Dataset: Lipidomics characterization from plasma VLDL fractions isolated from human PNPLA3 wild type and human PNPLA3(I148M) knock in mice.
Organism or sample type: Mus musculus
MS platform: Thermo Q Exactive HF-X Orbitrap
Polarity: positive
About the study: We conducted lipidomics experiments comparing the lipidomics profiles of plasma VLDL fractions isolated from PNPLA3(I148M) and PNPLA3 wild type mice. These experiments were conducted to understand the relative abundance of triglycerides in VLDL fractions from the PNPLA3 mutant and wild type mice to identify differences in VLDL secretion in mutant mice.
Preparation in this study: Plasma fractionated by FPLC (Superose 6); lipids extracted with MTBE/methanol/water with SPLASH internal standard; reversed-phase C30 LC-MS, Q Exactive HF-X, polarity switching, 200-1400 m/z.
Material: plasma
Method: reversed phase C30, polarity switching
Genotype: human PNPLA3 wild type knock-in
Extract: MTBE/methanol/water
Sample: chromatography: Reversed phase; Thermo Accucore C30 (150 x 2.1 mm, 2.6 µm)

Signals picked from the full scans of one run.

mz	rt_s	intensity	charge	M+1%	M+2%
261.110	954	1.0e6	-	-	-
590.552	956	3.4e5	-	-	-
612.533	956	2.7e5	-	-	-
204.098	959	6.1e5	-	-	-
746.568	960	4.7e5	1	55	-
756.637	960	3.1e5	1	51	-
393.334	960	1.9e5	-	-	-
455.378	960	1.9e5	-	-	-
535.503	961	2.5e5	-	-	-
242.035	963	2.0e5	-	-	-
308.243	963	1.7e5	-	-	-
226.012	964	1.7e5	-	-	-
716.553	964	1.7e5	-	-	-
808.671	965	2.2e5	-	-	-
211.093	965	1.8e5	-	-	-
668.618	965	1.7e5	-	-	-
587.550	966	5.1e5	1	47	-
798.638	966	3.1e5	1	52	-
807.637	966	1.8e5	-	-	-
565.567	967	5.5e5	1	47	-
903.280	967	3.5e5	1	72	71
792.592	967	1.7e5	-	-	-
859.253	968	8.3e5	1	87	77
885.269	968	4.6e5	1	78	65
831.696	977	2.6e5	-	-	-
756.591	977	2.4e5	-	-	-
241.130	979	1.9e5	-	-	-
202.138	979	1.8e5	-	-	-
712.610	981	2.7e5	1	55	-
717.564	981	2.4e5	1	59	-
846.638	982	6.2e5	1	61	-
606.510	983	2.6e5	-	-	-
830.608	984	4.3e5	1	52	-
780.592	984	3.8e5	1	47	-
457.278	984	1.8e5	-	-	-
588.557	985	2.4e5	1	47	-
506.473	986	3.6e5	1	43	-
874.670	986	3.2e5	1	54	-
425.287	986	1.7e5	-	-	-
255.106	988	3.8e5	-	-	-
